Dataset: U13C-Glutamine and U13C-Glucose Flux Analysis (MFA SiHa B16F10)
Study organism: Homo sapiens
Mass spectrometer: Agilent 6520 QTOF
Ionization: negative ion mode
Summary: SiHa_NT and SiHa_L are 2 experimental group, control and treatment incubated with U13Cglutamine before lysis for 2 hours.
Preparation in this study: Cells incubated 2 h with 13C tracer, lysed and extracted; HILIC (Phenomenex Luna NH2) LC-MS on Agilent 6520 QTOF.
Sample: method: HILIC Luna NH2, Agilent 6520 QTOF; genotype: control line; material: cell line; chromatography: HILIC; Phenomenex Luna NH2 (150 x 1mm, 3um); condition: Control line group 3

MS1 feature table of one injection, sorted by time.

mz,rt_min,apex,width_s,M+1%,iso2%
275.106,16.66,1.2e3,19,-,-
212.912,16.66,1.2e3,31,-,-
198.911,16.66,1.2e3,44,-,-
255.234,16.68,1.3e3,14,-,-
475.300,16.68,1.1e3,12,-,-
240.871,16.69,2.5e3,10,-,-
358.877,16.69,1.5e3,11,-,-
192.954,16.69,1.3e3,29,-,-
247.045,16.71,1.5e3,25,-,-
312.887,16.71,1.1e3,9,-,-
405.158,16.71,1.0e3,20,-,-
188.939,16.73,2.3e3,22,-,-
150.938,16.73,1.7e3,17,-,-
257.923,16.74,1.2e3,13,-,-
257.927,16.76,1.4e3,8,-,-
254.902,16.78,2.3e3,15,19,-
338.051,16.78,1.5e3,11,-,-
677.090,16.78,1.2e3,16,33,-
254.960,16.79,2.7e3,40,-,-
693.062,16.79,1.8e3,18,26,24
983.000,16.79,1.4e3,232,-,-
304.166,16.79,1.2e3,8,-,-
316.061,16.79,1.1e3,14,-,-
176.047,16.81,2.4e3,8,-,-
614.147,16.81,2.1e3,21,-,-
233.046,16.81,2.1e3,21,-,-
220.889,16.81,1.8e3,24,-,-
259.923,16.81,1.2e3,39,-,-
358.882,16.81,1.1e3,23,-,-
364.891,16.83,1.3e3,26,-,-
709.038,16.83,1.1e3,19,-,-
354.858,16.84,1.4e3,9,-,-
271.097,16.84,1.4e3,8,-,-
271.099,16.86,1.7e3,22,-,-
194.048,16.86,1.2e3,9,-,-
265.147,16.88,2.4e3,62,-,-
285.095,16.88,1.4e3,6,-,-
157.123,16.88,1.1e3,56,-,-
318.880,16.88,1.0e3,32,-,-
208.935,16.89,3.2e3,44,-,-
304.061,16.89,1.7e3,6,-,-
432.263,16.89,1.2e3,131,-,-
177.029,16.93,1.6e3,13,-,-
435.118,16.93,1.5e3,16,-,-
274.886,16.94,3.0e3,18,-,-
514.947,16.94,1.4e3,16,-,-
143.046,16.94,1.2e3,28,-,-
456.831,16.94,1.1e3,22,-,-
475.840,16.94,1.0e3,26,-,-
436.969,16.96,2.4e3,18,35,-
414.852,16.96,1.1e3,9,-,-
218.910,16.96,1.1e3,17,-,-
96.971,16.98,2.0e3,18,-,-
395.863,16.98,1.3e3,25,-,-
450.826,16.98,1.3e3,9,-,-
440.867,16.98,1.1e3,9,-,-
334.873,16.99,2.5e3,24,-,-
354.853,16.99,2.2e3,23,-,-
195.033,16.99,2.2e3,25,-,-
291.032,16.99,2.0e3,17,-,-
296.875,16.99,1.9e3,9,-,-
397.863,16.99,1.7e3,25,-,-
408.877,16.99,1.5e3,12,-,-
158.946,16.99,1.2e3,31,-,-
353.855,16.99,1.0e3,12,-,-
398.857,17.01,2.1e3,17,29,22
198.916,17.01,2.1e3,21,-,-
476.831,17.01,1.8e3,15,28,-
253.924,17.01,1.5e3,11,-,-
401.992,17.01,1.4e3,16,-,-
392.840,17.01,1.4e3,12,-,-
416.861,17.01,1.4e3,13,-,-
318.887,17.01,1.2e3,8,-,-
290.880,17.01,1.1e3,23,-,-
295.882,17.01,1.1e3,17,-,-
178.976,17.01,1.1e3,26,-,-
534.803,17.01,1.0e3,17,-,-
175.948,17.03,2.2e3,19,-,-
296.880,17.03,1.8e3,23,-,-
316.872,17.03,1.5e3,15,-,-
255.233,17.03,1.3e3,100,-,-
394.839,17.04,1.7e3,26,-,-
432.823,17.04,1.7e3,16,-,-
118.954,17.04,1.6e3,21,-,-
374.849,17.04,1.6e3,9,27,96
410.816,17.04,1.3e3,9,-,-
278.904,17.04,1.0e3,11,-,-
534.808,17.04,1.0e3,15,-,-
264.008,17.06,1.9e3,25,-,-
275.099,17.06,1.6e3,11,-,-
276.884,17.06,1.5e3,24,-,-
356.862,17.06,1.1e3,10,-,-
332.860,17.08,1.8e3,61,-,-
196.989,17.08,1.0e3,8,-,-
261.072,17.09,1.6e3,12,-,-
430.831,17.09,1.1e3,37,-,-
259.920,17.11,1.0e3,21,-,-
247.055,17.13,2.0e3,12,-,-
175.951,17.13,1.6e3,12,-,-
188.936,17.13,1.2e3,6,-,-
283.264,17.13,1.1e3,105,-,-
229.045,17.13,9.9e2,7,-,-
247.058,17.14,2.3e3,17,-,-
428.836,17.16,1.8e3,25,-,-
196.994,17.16,1.2e3,9,-,-
211.079,17.16,1.0e3,43,-,-
212.911,17.18,2.3e3,66,-,-
310.988,17.19,2.4e3,10,-,-
198.911,17.19,1.5e3,7,-,-
178.894,17.23,1.9e3,11,-,-
316.875,17.23,1.1e3,23,-,-
275.882,17.24,1.3e3,18,-,-
178.899,17.26,2.0e3,19,-,-
285.046,17.26,1.3e3,26,-,-
227.202,17.26,1.2e3,125,-,-
193.055,17.28,1.2e3,39,-,-
155.061,17.28,1.2e3,27,-,-
348.858,17.29,1.1e3,6,-,-
254.896,17.31,2.1e3,9,-,-
310.991,17.31,1.7e3,16,-,-
367.066,17.31,1.4e3,13,-,-
966.999,17.31,1.2e3,85,-,-
405.156,17.31,1.2e3,64,-,-
273.029,17.31,1.0e3,5,-,-
254.959,17.33,2.4e3,32,-,-
308.835,17.34,1.1e3,9,-,-
414.862,17.34,1.0e3,12,-,-
362.050,17.36,3.2e3,23,25,-
150.942,17.36,1.5e3,21,-,-
330.892,17.36,1.3e3,14,-,-
348.853,17.36,1.1e3,26,-,-
230.861,17.38,1.1e3,19,-,-
198.911,17.38,1.1e3,7,-,-
276.882,17.41,1.1e3,7,-,-
449.289,17.43,1.2e3,31,41,-
196.991,17.44,1.5e3,19,-,-
271.880,17.44,1.3e3,6,-,-
198.908,17.44,1.1e3,8,-,-
473.291,17.44,1.0e3,36,-,-
328.059,17.46,1.1e3,17,-,-
308.080,17.46,1.0e3,10,-,-
193.057,17.48,1.3e3,6,-,-
198.958,17.48,1.2e3,8,-,-
214.910,17.49,2.7e3,9,-,-
177.034,17.49,1.7e3,6,-,-
247.052,17.49,1.6e3,9,-,-
188.937,17.51,1.7e3,25,-,-
146.032,17.51,1.0e3,12,-,-
233.047,17.53,2.0e3,44,-,-
325.024,17.53,1.1e3,15,-,-
193.054,17.53,1.0e3,5,-,-
358.881,17.54,1.4e3,12,-,-
140.938,17.54,1.2e3,33,-,-
318.888,17.54,1.2e3,18,-,-
176.048,17.56,2.7e3,13,-,-
352.058,17.56,1.7e3,17,-,-
347.043,17.56,1.5e3,19,-,-
271.098,17.56,1.4e3,16,-,-
312.889,17.56,1.2e3,7,-,-
275.109,17.56,1.2e3,9,-,-
271.883,17.56,1.0e3,13,-,-
289.064,17.58,1.3e3,12,-,-
254.958,17.61,2.5e3,136,-,-
285.047,17.61,1.5e3,38,-,-
211.914,17.61,1.1e3,27,-,-
198.959,17.63,1.2e3,4,-,-
308.077,17.63,1.2e3,20,-,-
354.856,17.63,1.0e3,10,-,-
265.148,17.64,1.4e3,43,-,-
214.915,17.66,3.0e3,12,-,-
216.918,17.66,1.3e3,30,-,-
146.029,17.66,1.2e3,35,-,-
249.022,17.68,1.5e3,16,-,-
330.895,17.68,1.3e3,14,-,-
314.924,17.68,1.0e3,13,-,-
328.060,17.69,1.1e3,35,-,-
398.861,17.69,1.0e3,16,-,-
177.035,17.71,1.7e3,29,-,-
414.862,17.71,1.2e3,19,-,-
188.938,17.73,1.8e3,31,-,-
475.302,17.73,1.2e3,129,-,-
176.914,17.74,3.1e3,18,-,-
254.902,17.74,2.6e3,17,-,-
233.044,17.74,1.8e3,15,-,-
432.265,17.74,1.1e3,75,-,-
253.022,17.76,2.1e3,12,-,-
192.070,17.76,1.5e3,54,-,-
348.851,17.76,1.1e3,14,-,-
452.095,17.78,1.5e3,14,28,-
374.858,17.78,1.1e3,11,-,-
188.904,17.79,2.4e3,146,-,-
285.098,17.81,1.5e3,61,-,-
140.939,17.81,1.1e3,46,-,-
328.055,17.81,1.0e3,12,-,-
94.982,17.83,2.2e3,198,-,-
230.859,17.83,1.5e3,20,-,-
447.275,17.83,1.4e3,180,-,-
254.898,17.84,2.5e3,19,-,-
192.950,17.84,1.6e3,13,-,-
461.292,17.84,1.3e3,24,-,-
312.891,17.86,1.6e3,37,-,-
398.860,17.86,1.4e3,18,-,-
271.096,17.86,1.4e3,14,-,-
330.847,17.86,1.1e3,10,-,-
176.919,17.88,3.1e3,9,-,-
254.901,17.89,2.7e3,22,-,-
195.912,17.89,2.4e3,14,-,-
579.028,17.89,2.2e3,11,26,-
433.294,17.89,2.2e3,252,-,-
134.934,17.89,1.2e3,86,-,-
211.076,17.89,1.0e3,37,-,-
579.025,17.91,2.4e3,21,25,-
402.995,17.91,1.5e3,21,-,-
312.982,17.91,1.3e3,22,-,-
214.915,17.93,3.2e3,7,-,-
233.047,17.93,1.9e3,12,-,-
358.879,17.93,1.4e3,35,-,-
146.030,17.93,1.1e3,79,-,-
397.865,17.94,1.5e3,29,-,-
150.943,17.96,1.9e3,51,-,-
147.029,17.98,1.8e3,20,-,-
205.037,17.98,1.1e3,20,-,-
196.037,17.99,2.1e3,19,-,-
275.008,17.99,1.0e3,11,-,-
348.849,17.99,1.0e3,13,-,-
147.031,18.01,1.5e3,16,-,-
271.880,18.01,1.2e3,26,-,-
372.970,18.01,1.2e3,20,-,-
295.992,18.01,1.1e3,18,-,-
296.998,18.01,1.1e3,13,-,-
85.031,18.01,1.0e3,17,-,-
129.020,18.03,2.7e3,20,-,-
332.866,18.03,1.4e3,14,-,-
238.899,18.03,1.0e3,19,-,-
275.011,18.03,9.9e2,17,-,-
293.997,18.04,1.1e3,17,-,-
87.010,18.04,1.1e3,16,-,-
195.032,18.06,2.7e3,29,-,-
270.931,18.06,2.6e3,56,-,-
113.017,18.06,1.0e3,18,-,-
112.013,18.08,1.4e3,17,-,-
456.832,18.09,1.1e3,43,-,-
285.099,18.11,1.6e3,17,-,-
216.922,18.11,1.1e3,10,-,-
247.049,18.11,1.0e3,6,-,-
314.879,18.13,1.1e3,8,-,-
304.170,18.13,1.1e3,54,-,-
211.912,18.13,1.0e3,16,-,-
192.952,18.14,1.6e3,13,-,-
233.042,18.14,1.5e3,7,-,-
196.994,18.19,1.7e3,49,-,-
157.123,18.19,1.2e3,71,-,-
235.182,18.21,1.1e3,13,-,-
350.860,18.23,1.5e3,7,-,-
275.104,18.23,1.2e3,11,-,-
348.852,18.23,1.1e3,7,-,-
318.887,18.24,1.4e3,26,-,-
253.020,18.26,2.0e3,66,-,-
192.949,18.26,1.5e3,10,-,-
416.269,18.26,1.4e3,130,-,-
271.879,18.28,1.3e3,4,-,-
414.866,18.29,1.6e3,29,-,-
459.306,18.29,1.2e3,46,-,-
177.035,18.31,1.4e3,6,-,-
188.936,18.31,1.2e3,17,-,-
276.879,18.31,1.0e3,8,-,-
211.917,18.31,9.9e2,20,-,-
212.912,18.33,2.7e3,153,-,-
260.916,18.33,1.0e3,11,-,-
365.081,18.33,1.0e3,19,-,-
271.884,18.34,1.3e3,15,-,-
325.022,18.34,1.1e3,34,-,-
330.848,18.36,1.3e3,25,-,-
314.922,18.36,1.1e3,10,-,-
230.860,18.38,1.6e3,34,-,-
176.928,18.39,2.9e3,29,-,-
332.860,18.39,1.4e3,10,-,-
956.974,18.39,1.1e3,136,-,-
219.564,18.41,1.9e3,19,-,-
285.048,18.41,1.5e3,42,-,-
275.108,18.41,1.4e3,45,-,-
249.016,18.41,1.3e3,11,-,-
236.866,18.41,1.2e3,8,-,-
478.088,18.43,1.1e3,19,-,-
276.873,18.43,1.1e3,8,-,-
371.867,18.43,1.1e3,23,-,-
192.951,18.44,1.5e3,5,-,-
168.962,18.44,1.0e3,24,-,-
254.902,18.46,2.7e3,28,19,-
308.837,18.46,1.8e3,97,-,-
195.934,18.46,1.3e3,9,-,-
220.888,18.48,2.9e3,98,-,-
248.870,18.48,2.3e3,123,-,-
249.022,18.48,1.4e3,22,-,-
176.894,18.48,1.4e3,6,-,-
177.037,18.48,1.4e3,18,-,-
211.914,18.48,1.2e3,59,-,-
233.045,18.49,1.9e3,27,-,-
195.029,18.49,1.4e3,9,-,-
473.287,18.51,9.9e2,51,-,-
332.863,18.53,1.2e3,9,-,-
354.849,18.53,1.2e3,18,-,-
247.049,18.54,1.3e3,16,-,-
318.891,18.54,1.3e3,23,-,-
880.028,18.54,1.0e3,13,-,-
275.107,18.56,1.2e3,22,-,-
132.999,18.56,1.1e3,5,-,-
196.994,18.58,1.5e3,115,-,-
192.069,18.58,1.5e3,30,-,-
230.861,18.61,1.5e3,13,-,-
348.851,18.61,1.1e3,23,-,-
270.931,18.63,2.3e3,9,-,-
257.926,18.63,2.1e3,95,-,-
265.149,18.63,1.1e3,8,-,-
353.858,18.64,1.2e3,28,-,-
271.096,18.66,1.2e3,9,-,-
414.869,18.68,2.2e3,19,-,-
285.097,18.68,1.4e3,58,-,-
249.023,18.68,1.3e3,9,-,-
424.977,18.68,1.3e3,20,-,-
276.880,18.68,1.3e3,17,-,-
440.944,18.69,1.5e3,22,-,-
193.052,18.69,1.2e3,13,-,-
275.104,18.69,1.1e3,9,-,-
195.935,18.69,1.0e3,13,-,-
408.012,18.71,1.5e3,21,-,-
374.857,18.71,1.2e3,32,-,-
312.987,18.71,1.2e3,73,-,-
192.953,18.73,1.5e3,5,-,-
428.032,18.73,1.2e3,7,-,-
176.926,18.74,2.9e3,32,-,-
271.881,18.76,1.3e3,17,-,-
448.003,18.78,2.8e3,18,-,-
463.978,18.78,2.7e3,19,-,-
312.896,18.78,1.8e3,37,-,-
150.944,18.78,1.6e3,44,-,-
353.857,18.78,1.4e3,13,-,-
432.265,18.78,1.1e3,172,-,-
459.310,18.78,1.1e3,19,-,-
177.035,18.79,1.3e3,8,-,-
216.917,18.79,1.1e3,15,-,-
272.090,18.79,1.0e3,19,-,-
346.053,18.81,1.2e3,11,-,-
380.901,18.81,1.0e3,8,-,-
427.024,18.83,2.7e3,18,39,-
490.799,18.83,1.3e3,26,-,-
314.923,18.83,9.9e2,15,-,-
114.927,18.84,3.1e3,235,-,-
503.997,18.84,1.8e3,19,-,-
475.302,18.86,1.3e3,40,-,-
192.069,18.86,1.2e3,47,-,-
192.951,18.88,1.6e3,21,-,-
372.866,18.89,1.3e3,68,-,-
273.880,18.89,1.0e3,9,-,-
476.840,18.93,1.6e3,42,-,-
276.881,18.93,1.0e3,22,-,-
285.102,18.94,1.2e3,11,-,-
304.169,18.96,1.1e3,74,-,-
366.883,18.96,1.0e3,7,-,-
253.023,18.99,1.8e3,11,-,-
416.267,18.99,1.6e3,15,-,-
272.093,18.99,1.3e3,17,-,-
211.918,18.99,1.0e3,12,-,-
150.942,19.03,1.7e3,22,-,-
577.242,19.03,1.4e3,11,-,-
216.918,19.03,1.2e3,37,-,-
413.826,19.03,1.1e3,10,-,-
255.233,19.03,1.0e3,22,-,-
436.974,19.04,1.2e3,9,-,-
866.355,19.06,2.6e3,26,-,-
275.107,19.08,1.2e3,114,-,-
577.234,19.09,1.6e3,17,72,-
414.870,19.11,2.7e3,18,30,-
354.857,19.11,1.6e3,4,-,-
372.862,19.13,1.2e3,9,-,-
866.857,19.16,2.3e3,23,53,-
380.905,19.16,1.5e3,88,-,-
264.006,19.16,1.0e3,16,-,-
330.899,19.18,1.9e3,25,26,-
577.242,19.18,1.2e3,20,-,-
208.071,19.19,1.1e3,68,-,-
276.877,19.19,1.1e3,11,-,-
271.097,19.21,1.4e3,34,-,-
271.882,19.21,1.3e3,28,-,-
193.054,19.21,1.2e3,25,-,-
366.886,19.23,1.2e3,60,-,-
806.989,19.24,1.3e3,179,-,-
273.884,19.24,1.2e3,24,-,-
419.092,19.24,1.2e3,29,-,-
176.981,19.26,2.2e3,34,-,-
461.290,19.26,9.9e2,77,-,-
287.914,19.28,1.2e3,16,-,-
247.049,19.28,9.9e2,14,-,-
307.077,19.29,2.3e3,9,-,-
186.973,19.29,2.2e3,17,-,-
270.931,19.31,2.7e3,39,-,-
177.035,19.31,1.4e3,31,-,-
374.856,19.33,1.4e3,23,-,-
403.556,19.34,1.2e3,6,-,-
236.865,19.34,1.2e3,26,-,-
